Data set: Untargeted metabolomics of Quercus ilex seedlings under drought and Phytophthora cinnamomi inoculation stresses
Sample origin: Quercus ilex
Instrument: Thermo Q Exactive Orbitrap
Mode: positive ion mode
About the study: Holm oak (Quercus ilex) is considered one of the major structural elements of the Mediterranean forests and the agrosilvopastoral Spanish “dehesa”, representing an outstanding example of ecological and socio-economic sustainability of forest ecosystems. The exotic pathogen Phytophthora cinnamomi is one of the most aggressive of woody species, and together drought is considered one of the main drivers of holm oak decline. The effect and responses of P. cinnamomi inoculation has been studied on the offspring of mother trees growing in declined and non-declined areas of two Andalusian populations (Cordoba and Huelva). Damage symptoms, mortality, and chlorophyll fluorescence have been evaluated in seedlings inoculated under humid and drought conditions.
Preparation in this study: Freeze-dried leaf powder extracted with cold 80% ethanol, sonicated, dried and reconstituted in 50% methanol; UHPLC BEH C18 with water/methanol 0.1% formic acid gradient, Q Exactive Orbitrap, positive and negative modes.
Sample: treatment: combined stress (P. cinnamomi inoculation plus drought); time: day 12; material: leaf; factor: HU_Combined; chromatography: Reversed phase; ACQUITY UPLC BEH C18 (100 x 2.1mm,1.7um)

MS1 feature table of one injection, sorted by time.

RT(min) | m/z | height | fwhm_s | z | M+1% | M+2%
0.61 | 322.1127 | 2.2e6 | 3 | 1 | 13 | -
0.63 | 123.0550 | 4.0e6 | 8 | 1 | 7 | -
0.63 | 185.0413 | 1.5e6 | 8 | - | - | -
0.64 | 102.1275 | 1.9e6 | 5 | - | - | -
0.64 | 182.0721 | 1.4e6 | 2 | - | - | -
0.67 | 143.0676 | 3.9e6 | 10 | - | - | -
0.67 | 198.0758 | 3.5e6 | 4 | 1 | 9 | -
0.67 | 182.0725 | 2.2e6 | 7 | - | - | -
0.67 | 224.0913 | 3.1e6 | 5 | 1 | 13 | -
0.68 | 85.0646 | 3.6e6 | 12 | 1 | 7 | -
0.68 | 355.1494 | 1.9e6 | 5 | 1 | 20 | -
0.69 | 241.1541 | 4.7e6 | 13 | 1 | 14 | -
0.69 | 150.0773 | 2.1e6 | 4 | - | - | -
0.70 | 129.0180 | 6.0e6 | 13 | 1 | 6 | -
0.70 | 175.0233 | 2.7e6 | 7 | - | - | -
0.70 | 147.0285 | 3.0e6 | 7 | - | - | -
0.70 | 193.0340 | 1.8e6 | 7 | - | - | -
0.71 | 139.0023 | 3.4e6 | 7 | 1 | 7 | -
0.71 | 291.9508 | 2.2e6 | 6 | - | - | -
0.71 | 374.1076 | 1.9e6 | 6 | 1 | 18 | -
0.71 | 111.0075 | 1.5e6 | 7 | - | - | -
0.71 | 152.0703 | 4.1e6 | 6 | 1 | 7 | -
0.72 | 139.0387 | 5.0e6 | 3 | - | - | -
0.74 | 259.0921 | 6.4e6 | 7 | - | - | -
0.74 | 84.0442 | 3.9e6 | 12 | - | - | -
0.74 | 332.1335 | 1.4e6 | 4 | 1 | 14 | -
0.76 | 131.0530 | 8.7e6 | 12 | 1 | 12 | -
0.76 | 152.0315 | 7.5e6 | 11 | - | - | -
0.76 | 260.9926 | 2.1e6 | 7 | - | - | -
0.77 | 158.0921 | 1.5e6 | 6 | - | - | -
0.79 | 182.0727 | 2.4e6 | 5 | - | - | -
0.81 | 240.1437 | 4.4e6 | 11 | 1 | 10 | -
0.81 | 177.0754 | 3.0e6 | 13 | 1 | 9 | -
0.81 | 195.0861 | 2.5e6 | 13 | 1 | 8 | 10
0.82 | 376.1596 | 4.9e6 | 5 | 1 | 20 | -
0.82 | 107.0488 | 1.4e6 | 15 | - | - | -
0.83 | 119.0490 | 8.9e6 | 14 | 1 | 11 | -
0.83 | 332.1699 | 3.9e6 | 4 | - | - | -
0.83 | 147.0438 | 9.0e6 | 13 | 1 | 9 | -
0.83 | 326.1229 | 1.8e6 | 11 | - | - | -
0.83 | 183.0777 | 1.5e6 | 14 | - | - | -
0.84 | 390.1752 | 1.5e6 | 7 | 1 | 27 | -
0.85 | 140.0703 | 1.6e6 | 11 | - | - | -
0.86 | 158.0809 | 3.3e6 | 16 | 1 | 9 | -
0.86 | 103.0540 | 2.8e6 | 8 | - | - | -
0.87 | 207.0860 | 2.4e6 | 14 | 1 | 10 | -
0.87 | 229.0678 | 2.1e6 | 13 | - | - | -
0.87 | 153.0543 | 1.5e6 | 14 | - | - | -
0.88 | 300.1438 | 7.6e6 | 7 | 1 | 14 | -
0.88 | 101.0231 | 3.8e6 | 7 | - | - | -
0.88 | 226.1281 | 2.9e6 | 7 | 1 | 9 | -
0.88 | 261.0366 | 1.7e6 | 4 | - | - | -
0.88 | 231.0836 | 7.7e6 | 8 | 1 | 9 | -
0.89 | 188.0550 | 1.5e6 | 10 | - | - | -
0.91 | 169.0466 | 2.6e6 | 6 | 1 | 7 | -
0.92 | 102.9700 | 1.9e6 | 22 | - | - | -
0.94 | 143.0337 | 3.1e6 | 11 | - | - | -
0.95 | 171.0286 | 3.2e6 | 2 | - | - | -
0.97 | 129.0181 | 1.8e6 | 8 | - | - | -
0.98 | 286.0918 | 4.5e6 | 11 | - | - | -
0.98 | 319.0996 | 1.9e6 | 11 | 1 | 12 | -
0.98 | 86.0598 | 1.6e6 | 9 | - | - | -
1.00 | 176.0915 | 1.5e6 | 10 | - | - | -
1.01 | 161.0110 | 5.3e6 | 5 | 1 | 6 | 32
1.01 | 151.0388 | 1.8e6 | 9 | 1 | 11 | -
1.03 | 649.2179 | 1.6e6 | 5 | 1 | 30 | -
1.03 | 133.1050 | 8.5e6 | 11 | 1 | 3 | -
1.03 | 202.0707 | 2.1e6 | 12 | - | - | -
1.03 | 342.1155 | 1.6e6 | 7 | 1 | 14 | -
1.04 | 171.0286 | 4.4e6 | 7 | - | - | -
1.05 | 113.0571 | 2.1e6 | 6 | - | - | -
1.05 | 73.0646 | 3.1e6 | 122 | - | - | -
1.06 | 284.0986 | 5.4e6 | 6 | 1 | 12 | -
1.07 | 212.0914 | 1.8e6 | 7 | - | - | -
1.07 | 152.0564 | 2.8e6 | 7 | 1 | 6 | -
1.07 | 137.0456 | 1.5e6 | 6 | - | - | -
1.08 | 302.0867 | 4.0e6 | 8 | 1 | 14 | -
1.08 | 129.0544 | 1.1e7 | 21 | - | - | -
1.09 | 179.0700 | 7.8e6 | 12 | 1 | 11 | -
1.09 | 137.0595 | 5.0e6 | 12 | 1 | 9 | -
1.09 | 237.0730 | 6.1e6 | 12 | 1 | 11 | -
1.09 | 197.0806 | 2.0e6 | 13 | - | - | -
1.11 | 157.0493 | 2.7e6 | 56 | - | - | -
1.11 | 102.9701 | 1.9e6 | 11 | - | - | -
1.12 | 294.1544 | 1.1e7 | 14 | 1 | 14 | -
1.13 | 144.1017 | 2.5e6 | 14 | 1 | 8 | -
1.14 | 184.0602 | 3.3e6 | 12 | - | - | -
1.14 | 276.1438 | 1.8e6 | 13 | - | - | -
1.16 | 201.0730 | 3.7e6 | 9 | 1 | 8 | -
1.16 | 102.9701 | 2.0e6 | 4 | - | - | -
1.19 | 188.0915 | 9.2e6 | 12 | 1 | 9 | -
1.19 | 170.0809 | 2.5e6 | 13 | - | - | -
1.22 | 192.1227 | 1.6e6 | 11 | - | - | -
1.22 | 102.9700 | 2.0e6 | 1 | - | - | -
1.23 | 220.0812 | 2.2e6 | 11 | 1 | 7 | -
1.23 | 935.0775 | 2.2e6 | 6 | 1 | 45 | 15
1.24 | 102.9700 | 2.0e6 | 4 | - | - | -
1.25 | 221.0917 | 3.3e6 | 9 | 1 | 12 | -
1.32 | 111.0231 | 1.5e6 | 146 | - | - | -
1.33 | 289.0890 | 1.6e6 | 13 | 1 | 11 | -
1.33 | 131.0701 | 2.3e6 | 13 | - | - | -
1.35 | 102.9700 | 2.2e6 | 3 | - | - | -
1.35 | 113.0595 | 2.0e6 | 13 | - | - | -
1.35 | 153.0519 | 1.7e6 | 11 | 1 | 8 | -
1.38 | 227.0911 | 7.3e6 | 10 | 1 | 11 | -
1.38 | 267.0835 | 2.1e6 | 8 | 1 | 11 | -
1.38 | 102.9700 | 2.0e6 | 1 | - | - | -
1.40 | 102.9700 | 2.0e6 | 1 | - | - | -
1.42 | 102.9701 | 2.1e6 | 2 | - | - | -
1.44 | 867.2120 | 1.7e6 | 10 | 1 | 51 | 15
1.49 | 129.0544 | 8.3e6 | 18 | - | - | -
1.54 | 166.0496 | 2.7e6 | 8 | - | - | -
1.54 | 229.0316 | 1.7e6 | 8 | 1 | 8 | -
1.54 | 158.0809 | 1.8e6 | 13 | 1 | 7 | -
1.56 | 286.0918 | 3.9e6 | 12 | - | - | -
1.57 | 102.9701 | 2.2e6 | 11 | - | - | -
1.58 | 298.0918 | 1.5e6 | 12 | 1 | 14 | -
1.61 | 116.9857 | 2.6e6 | 68 | - | - | -
1.61 | 172.0965 | 1.7e6 | 16 | 1 | 9 | -
1.62 | 254.1594 | 2.3e6 | 11 | 1 | 11 | -
1.62 | 345.0813 | 6.9e6 | 7 | 1 | 16 | 3
1.63 | 153.0179 | 1.9e6 | 11 | - | - | -
1.66 | 383.1444 | 2.7e6 | 10 | - | - | -
1.70 | 116.9857 | 2.4e6 | 2 | - | - | -
1.73 | 156.0653 | 4.5e6 | 9 | - | - | -
1.74 | 596.1472 | 2.3e6 | 32 | - | - | -
1.75 | 231.0836 | 5.4e6 | 11 | 1 | 9 | -
1.75 | 141.0520 | 3.0e6 | 7 | 1 | 5 | -
1.76 | 129.0544 | 7.3e6 | 5 | - | - | -
1.77 | 102.9701 | 2.1e6 | 13 | - | - | -
1.78 | 261.0942 | 1.6e6 | 12 | 1 | 12 | -
1.79 | 172.9767 | 7.0e6 | 135 | - | - | -
1.79 | 221.1016 | 1.6e6 | 6 | 1 | 11 | -
1.80 | 129.0544 | 7.0e6 | 4 | - | - | -
1.80 | 244.2016 | 1.4e6 | 6 | 1 | 16 | -
1.82 | 149.9608 | 7.0e6 | 126 | - | - | -
1.82 | 159.0129 | 2.9e6 | 141 | - | - | -
1.82 | 177.9556 | 1.8e6 | 124 | - | - | -
1.82 | 166.0785 | 1.7e6 | 3 | - | - | -
1.85 | 181.9869 | 3.8e6 | 168 | - | - | -
1.85 | 167.9713 | 2.0e6 | 119 | - | - | -
1.86 | 116.9857 | 2.8e6 | 9 | - | - | -
1.87 | 129.0544 | 7.2e6 | 3 | - | - | -
1.87 | 137.0595 | 1.9e6 | 13 | - | - | -
1.87 | 113.9635 | 1.6e6 | 130 | - | - | -
1.88 | 103.0540 | 4.9e6 | 8 | - | - | -
1.88 | 149.0595 | 2.0e6 | 8 | - | - | -
1.88 | 121.0839 | 7.2e6 | 8 | - | - | -
1.88 | 305.0652 | 3.4e6 | 11 | - | - | -
1.88 | 116.9857 | 2.6e6 | 3 | - | - | -
1.89 | 131.0489 | 2.0e6 | 8 | 1 | 11 | -
1.90 | 102.9700 | 2.3e6 | 4 | - | - | -
1.91 | 143.9588 | 1.5e6 | 172 | - | - | -
1.91 | 339.1910 | 1.4e6 | 19 | 1 | 20 | -
1.92 | 595.1439 | 6.9e6 | 34 | - | - | -
1.94 | 116.9857 | 2.6e6 | 3 | - | - | -
1.97 | 116.9857 | 2.7e6 | 5 | - | - | -
1.97 | 149.0023 | 1.7e6 | 173 | - | - | -
2.03 | 129.0544 | 6.7e6 | 62 | - | - | -
2.05 | 303.1046 | 1.7e6 | 9 | 1 | 12 | -
2.06 | 139.0751 | 3.3e6 | 13 | 1 | 10 | -
2.09 | 116.9857 | 2.6e6 | 3 | - | - | -
2.13 | 116.9857 | 2.8e6 | 3 | - | - | -
2.18 | 190.1434 | 1.5e6 | 11 | 1 | 9 | -
2.18 | 328.1386 | 6.4e6 | 14 | 1 | 15 | -
2.18 | 167.0675 | 6.0e6 | 11 | 1 | 7 | -
2.18 | 127.0751 | 2.7e6 | 11 | 1 | 8 | -
2.18 | 116.9857 | 2.7e6 | 3 | - | - | -
2.18 | 103.0388 | 1.8e6 | 12 | - | - | -
2.19 | 145.0857 | 8.0e6 | 11 | 1 | 8 | -
2.19 | 243.1812 | 2.5e6 | 12 | 1 | 12 | -
2.19 | 229.9270 | 2.1e6 | 100 | - | - | -
2.22 | 197.0806 | 4.0e6 | 8 | 1 | 11 | -
2.22 | 327.0706 | 1.7e6 | 9 | 1 | 16 | -
2.23 | 227.0910 | 1.5e6 | 10 | 1 | 13 | -
2.23 | 209.0806 | 2.6e6 | 9 | - | - | -
2.23 | 429.1361 | 2.0e6 | 8 | 1 | 21 | -
2.24 | 171.0285 | 1.8e6 | 11 | - | - | -
2.25 | 116.9857 | 2.8e6 | 4 | - | - | -
2.27 | 311.1233 | 1.9e6 | 13 | - | - | -
2.28 | 116.9857 | 2.9e6 | 3 | - | - | -
2.29 | 184.9852 | 1.7e6 | 154 | - | - | -
2.30 | 161.9693 | 1.6e6 | 141 | - | - | -
2.34 | 102.9700 | 2.4e6 | 68 | - | - | -
2.35 | 116.9857 | 3.2e6 | 5 | - | - | -
2.43 | 327.0706 | 1.7e6 | 7 | 1 | 16 | -
2.48 | 200.0915 | 9.5e6 | 13 | 1 | 11 | -
2.51 | 203.1388 | 3.3e6 | 14 | - | - | -
2.52 | 159.0843 | 3.8e6 | 15 | - | - | -
2.53 | 112.0755 | 2.5e6 | 14 | 1 | 8 | -
2.54 | 180.0628 | 1.2e7 | 12 | - | - | -
2.54 | 140.0704 | 1.4e6 | 15 | 1 | 9 | -
2.55 | 185.0417 | 4.0e6 | 8 | 1 | 8 | -
2.55 | 161.9810 | 1.4e6 | 170 | - | - | -
2.56 | 175.0362 | 2.3e6 | 8 | 1 | 9 | -
2.56 | 153.0544 | 1.9e6 | 8 | - | - | -
2.56 | 137.0595 | 1.5e6 | 9 | 1 | 9 | 8
2.57 | 123.0438 | 2.2e6 | 8 | - | - | -
2.57 | 113.0595 | 1.9e6 | 10 | - | - | -
2.62 | 170.0809 | 2.1e6 | 10 | 1 | 10 | -
2.62 | 177.9920 | 1.6e6 | 157 | - | - | -
2.64 | 303.0860 | 4.5e6 | 4 | 1 | 18 | -
2.68 | 104.9632 | 2.8e6 | 172 | - | - | -
2.68 | 281.1064 | 6.8e6 | 4 | 1 | 13 | 4
2.68 | 157.0832 | 1.7e6 | 7 | - | - | -
2.69 | 220.1177 | 5.9e6 | 8 | 1 | 10 | -
2.71 | 315.0706 | 1.5e6 | 5 | 1 | 14 | -
2.72 | 200.0915 | 1.5e6 | 5 | 1 | 10 | -
2.73 | 424.1742 | 6.9e6 | 9 | 1 | 20 | 4
2.74 | 134.9962 | 2.2e6 | 55 | - | - | -
2.76 | 215.0885 | 1.6e6 | 7 | 1 | 8 | -
2.78 | 134.9962 | 2.2e6 | 3 | - | - | -
2.78 | 459.0891 | 2.2e6 | 4 | 1 | 25 | -
2.78 | 168.0652 | 1.8e6 | 7 | 1 | 10 | -
2.79 | 437.1073 | 8.4e6 | 4 | 1 | 21 | 4
2.80 | 303.1047 | 2.2e6 | 7 | 1 | 13 | -
2.80 | 143.0337 | 1.8e6 | 7 | 1 | 7 | -
2.84 | 482.1287 | 3.8e6 | 4 | 1 | 25 | -
2.85 | 313.0550 | 3.7e6 | 4 | 1 | 14 | -
2.85 | 487.0840 | 2.6e6 | 5 | 1 | 23 | 6
2.85 | 134.9962 | 2.3e6 | 3 | - | - | -
2.85 | 465.1022 | 1.5e6 | 4 | 1 | 24 | -
2.87 | 407.0966 | 2.6e6 | 4 | 1 | 21 | -
2.89 | 344.0970 | 2.3e6 | 6 | 1 | 17 | -
2.89 | 167.0675 | 5.0e6 | 6 | 1 | 8 | -
2.90 | 145.0857 | 8.1e6 | 6 | 1 | 8 | -
2.90 | 127.0751 | 3.1e6 | 6 | - | - | -
2.92 | 213.0755 | 1.6e6 | 6 | 1 | 11 | -
2.94 | 134.9962 | 2.6e6 | 6 | - | - | -
2.95 | 190.0859 | 1.4e6 | 6 | 1 | 11 | -
2.98 | 303.1046 | 1.6e6 | 5 | - | - | -
2.98 | 424.1743 | 1.2e7 | 6 | 1 | 17 | 4
2.99 | 157.0833 | 5.1e6 | 5 | 1 | 7 | -
2.99 | 134.9962 | 2.5e6 | 3 | - | - | -
2.99 | 368.0970 | 2.2e6 | 3 | 1 | 20 | -
2.99 | 595.1437 | 1.5e6 | 4 | 1 | 29 | -
3.02 | 134.9962 | 2.8e6 | 5 | - | - | -
3.02 | 129.0544 | 4.9e6 | 9 | - | - | -
3.02 | 404.1545 | 3.8e6 | 5 | 1 | 17 | -
3.02 | 102.1275 | 1.9e6 | 5 | 1 | 7 | -
3.02 | 440.1334 | 1.5e6 | 3 | 1 | 24 | -
3.04 | 384.1143 | 1.8e6 | 6 | 1 | 13 | -
3.04 | 457.0734 | 1.6e6 | 7 | - | - | -
3.06 | 452.1179 | 1.9e6 | 7 | - | - | -
3.06 | 427.1017 | 1.9e6 | 8 | 1 | 28 | -
3.07 | 601.1307 | 3.8e6 | 8 | 1 | 37 | 8
3.07 | 151.0387 | 1.4e6 | 9 | - | - | -
3.08 | 127.1115 | 1.4e6 | 5 | - | - | -
3.08 | 367.0996 | 1.4e6 | 3 | 1 | 17 | -
3.09 | 322.2008 | 2.4e6 | 5 | 1 | 20 | -
3.09 | 330.1178 | 1.8e6 | 4 | 1 | 17 | -
3.10 | 577.1333 | 2.0e6 | 9 | - | - | -
3.11 | 229.1066 | 2.4e6 | 4 | 1 | 13 | -
3.11 | 207.1032 | 1.7e6 | 2 | - | - | -
3.12 | 867.2118 | 3.9e6 | 4 | 1 | 44 | 14
3.12 | 102.9700 | 1.9e6 | 5 | - | - | -
3.12 | 283.0444 | 1.6e6 | 4 | 1 | 13 | -
3.12 | 639.1811 | 2.4e6 | 3 | 1 | 36 | -
3.13 | 196.0026 | 5.0e6 | 74 | - | - | -
3.13 | 367.1494 | 1.2e7 | 6 | 1 | 19 | -
3.14 | 159.0914 | 6.5e6 | 4 | 1 | 10 | -
3.14 | 272.1964 | 4.4e6 | 5 | 1 | 15 | -
3.14 | 132.0805 | 4.2e6 | 4 | 1 | 10 | -
3.14 | 130.0647 | 2.1e6 | 4 | - | - | -
3.14 | 146.0598 | 8.6e6 | 4 | - | - | -
3.14 | 118.0649 | 4.4e6 | 5 | 1 | 9 | -
3.14 | 134.9962 | 2.9e6 | 5 | - | - | -
3.14 | 206.0943 | 2.6e6 | 4 | - | - | -
3.14 | 170.0597 | 1.8e6 | 4 | - | - | -
3.14 | 227.0787 | 1.8e6 | 4 | 1 | 14 | -
3.14 | 143.0725 | 1.4e6 | 4 | 1 | 13 | -
3.15 | 144.0805 | 4.2e6 | 4 | - | - | -
3.15 | 409.1864 | 3.9e6 | 3 | 1 | 23 | -
3.16 | 783.2385 | 3.3e6 | 2 | 1 | 46 | 14
3.16 | 589.2019 | 4.7e6 | 5 | 1 | 33 | 7
3.16 | 231.1699 | 2.9e6 | 5 | 1 | 13 | -
3.17 | 385.1122 | 3.0e6 | 5 | 1 | 20 | -
3.17 | 337.0912 | 1.6e6 | 5 | 1 | 19 | -
3.17 | 407.0942 | 3.5e6 | 6 | 1 | 20 | -
3.17 | 402.1387 | 2.3e6 | 3 | 1 | 20 | -
3.17 | 141.0544 | 2.0e6 | 4 | - | - | -
3.17 | 430.1700 | 2.0e6 | 3 | 1 | 22 | -
3.18 | 137.0595 | 2.3e6 | 5 | 1 | 9 | -
3.19 | 421.1673 | 2.0e6 | 4 | 1 | 18 | -
3.19 | 443.1152 | 1.7e6 | 2 | 1 | 19 | -
3.20 | 102.9700 | 1.7e6 | 4 | - | - | -
3.21 | 102.0912 | 6.0e6 | 4 | 1 | 6 | -
3.23 | 192.0652 | 5.3e6 | 4 | - | - | -
3.24 | 322.2009 | 4.1e6 | 5 | 1 | 21 | -
3.25 | 601.1307 | 5.7e6 | 6 | 1 | 32 | 8
3.25 | 156.1017 | 3.8e6 | 4 | 1 | 10 | -
3.25 | 577.1332 | 2.1e6 | 7 | - | - | -
3.25 | 347.1308 | 1.6e6 | 5 | 1 | 19 | -
3.26 | 234.2060 | 1.9e6 | 4 | 1 | 11 | -
3.26 | 435.1390 | 1.8e6 | 3 | 1 | 24 | -
3.26 | 102.9700 | 1.6e6 | 5 | - | - | -
3.26 | 154.1305 | 1.5e6 | 4 | - | - | -
3.26 | 206.1748 | 2.8e6 | 4 | 1 | 11 | -
3.26 | 188.1642 | 1.6e6 | 4 | 1 | 11 | -
3.27 | 153.1272 | 1.3e7 | 4 | - | - | -
3.27 | 135.1166 | 7.6e6 | 4 | 1 | 11 | -
3.27 | 211.1301 | 3.8e6 | 4 | 1 | 13 | -
3.27 | 134.9962 | 2.9e6 | 1 | - | - | -
3.29 | 134.9962 | 2.8e6 | 2 | - | - | -
3.30 | 247.0597 | 2.4e6 | 5 | 1 | 16 | -
3.30 | 157.0832 | 1.8e6 | 4 | 1 | 7 | -
3.32 | 185.0781 | 6.2e6 | 4 | 1 | 8 | -
3.32 | 227.1250 | 5.7e6 | 4 | 1 | 11 | -
3.32 | 151.1115 | 1.5e6 | 4 | 1 | 11 | -
3.32 | 123.1166 | 1.4e6 | 4 | 1 | 11 | -
3.32 | 169.1220 | 3.6e6 | 4 | 1 | 11 | -
3.32 | 361.1099 | 2.8e6 | 4 | 1 | 15 | -
3.33 | 867.2119 | 1.1e7 | 3 | 1 | 51 | 16
3.34 | 144.0806 | 5.7e6 | 3 | 1 | 9 | -
3.34 | 131.0102 | 1.4e6 | 82 | - | - | -
3.36 | 127.1115 | 1.5e6 | 4 | 1 | 9 | -
3.37 | 102.9700 | 1.6e6 | 4 | - | - | -
3.37 | 251.0887 | 6.5e6 | 4 | 1 | 11 | -
3.37 | 137.0595 | 2.3e6 | 6 | 1 | 10 | -
3.37 | 367.1494 | 1.7e6 | 4 | 1 | 21 | -
3.38 | 311.1597 | 3.4e6 | 5 | 1 | 15 | -
3.39 | 243.0860 | 2.4e6 | 4 | 1 | 11 | -
3.39 | 391.1017 | 2.1e6 | 4 | 1 | 20 | -
3.39 | 134.9962 | 3.1e6 | 6 | - | - | -
3.40 | 212.0550 | 1.4e6 | 4 | - | - | -
3.41 | 307.1682 | 3.1e6 | 3 | 1 | 14 | 5
3.41 | 116.9857 | 8.3e6 | 50 | - | - | -
3.42 | 134.9962 | 3.0e6 | 2 | - | - | -
3.42 | 275.0910 | 1.7e6 | 4 | 1 | 14 | -
3.42 | 102.9700 | 1.7e6 | 2 | - | - | -
3.42 | 437.1435 | 1.6e6 | 4 | 1 | 27 | -
3.43 | 129.0544 | 4.5e6 | 68 | - | - | -
3.43 | 377.1412 | 3.5e6 | 4 | 1 | 14 | -
3.43 | 302.1230 | 9.4e6 | 5 | 1 | 14 | 2
3.43 | 495.1676 | 2.0e6 | 5 | 1 | 19 | -
3.44 | 136.0731 | 5.0e6 | 3 | 1 | 6 | -
3.44 | 149.0119 | 4.3e6 | 29 | - | - | -
3.44 | 102.9700 | 1.6e6 | 2 | - | - | -
3.44 | 427.1204 | 1.4e6 | 4 | 1 | 18 | -
3.45 | 158.0809 | 6.1e6 | 3 | 1 | 8 | -
3.45 | 146.0598 | 1.7e6 | 3 | - | - | -
3.45 | 725.1704 | 1.5e6 | 5 | 1 | 42 | -
3.46 | 374.1439 | 7.4e6 | 3 | 1 | 17 | -
3.46 | 211.0572 | 1.7e6 | 3 | - | - | -
3.46 | 281.0990 | 5.6e6 | 3 | 1 | 10 | -
3.46 | 867.2116 | 4.8e6 | 5 | 1 | 49 | 15
3.47 | 324.1049 | 5.7e6 | 6 | - | - | -
3.47 | 200.0915 | 1.7e6 | 3 | 1 | 13 | -
3.47 | 408.0496 | 1.6e6 | 6 | - | - | -
3.48 | 455.0983 | 2.9e6 | 4 | - | - | -
3.48 | 307.1676 | 2.4e6 | 3 | - | - | -
3.48 | 347.1305 | 1.8e6 | 3 | - | - | -
3.48 | 102.0911 | 1.8e6 | 3 | - | - | -
3.49 | 121.0645 | 4.7e6 | 3 | - | - | -
3.49 | 391.0105 | 1.5e6 | 5 | 1 | 23 | -
3.50 | 235.0935 | 2.9e6 | 3 | - | - | -
3.50 | 503.1904 | 2.2e6 | 3 | 1 | 28 | -
3.50 | 292.0826 | 3.3e6 | 3 | - | - | -
3.50 | 634.0755 | 2.6e6 | 4 | 1 | 37 | -
3.50 | 674.2221 | 1.9e6 | 5 | - | - | -
3.50 | 151.0386 | 1.5e6 | 5 | 1 | 13 | -
3.51 | 579.1488 | 9.3e6 | 4 | 1 | 35 | -
3.51 | 165.0543 | 6.8e6 | 4 | 1 | 13 | -
3.51 | 175.1186 | 2.7e6 | 3 | - | - | -
3.51 | 317.1016 | 2.5e6 | 6 | 1 | 17 | -
3.51 | 72.7703 | 2.5e6 | 4 | - | - | -
3.51 | 603.1463 | 1.7e6 | 3 | - | - | -
3.51 | 141.9584 | 1.5e6 | 214 | - | - | -
3.51 | 427.1014 | 1.5e6 | 4 | 1 | 26 | -
3.51 | 258.1696 | 9.0e6 | 3 | 1 | 15 | -
3.51 | 153.0543 | 6.7e6 | 5 | 1 | 10 | -
3.51 | 118.0860 | 6.3e6 | 78 | - | - | -
3.51 | 391.1567 | 5.0e6 | 4 | 1 | 17 | -
3.51 | 273.0754 | 4.4e6 | 4 | - | - | -
3.51 | 137.0595 | 2.4e6 | 6 | 1 | 11 | -
3.51 | 119.0489 | 1.8e6 | 4 | - | - | -
3.51 | 124.0470 | 1.8e6 | 4 | - | - | -
3.52 | 156.1016 | 3.9e6 | 3 | 1 | 8 | -
3.52 | 599.1137 | 1.8e6 | 4 | 1 | 33 | -
3.52 | 169.0492 | 1.7e6 | 7 | - | - | -
3.52 | 206.0445 | 1.0e7 | 3 | 1 | 12 | -
3.52 | 132.9580 | 2.1e6 | 257 | - | - | -
3.52 | 629.1857 | 1.8e6 | 3 | 1 | 42 | -
3.53 | 339.1068 | 1.0e7 | 3 | 1 | 17 | 2
3.53 | 384.1644 | 1.7e6 | 3 | - | - | -
3.53 | 361.0886 | 6.2e6 | 3 | 1 | 18 | -
3.53 | 227.1248 | 3.0e6 | 3 | 1 | 11 | -
3.53 | 146.0809 | 2.8e6 | 326 | - | - | -
3.54 | 465.1571 | 7.1e6 | 3 | 1 | 18 | 4
3.54 | 179.0699 | 3.1e6 | 4 | 1 | 12 | -
3.55 | 331.1018 | 1.6e6 | 3 | 1 | 16 | -
3.56 | 261.1304 | 1.6e6 | 6 | - | - | -
3.56 | 134.9962 | 3.2e6 | 4 | - | - | -
3.58 | 203.1274 | 2.7e6 | 3 | 1 | 10 | -
3.58 | 243.1199 | 2.2e6 | 3 | 1 | 11 | -
3.58 | 102.9700 | 1.6e6 | 2 | - | - | -
3.59 | 395.1442 | 2.9e6 | 3 | 1 | 21 | -
3.59 | 420.1646 | 2.0e6 | 3 | - | - | -
3.59 | 507.1677 | 1.4e6 | 4 | - | - | -
3.60 | 133.0645 | 1.6e6 | 5 | - | - | -
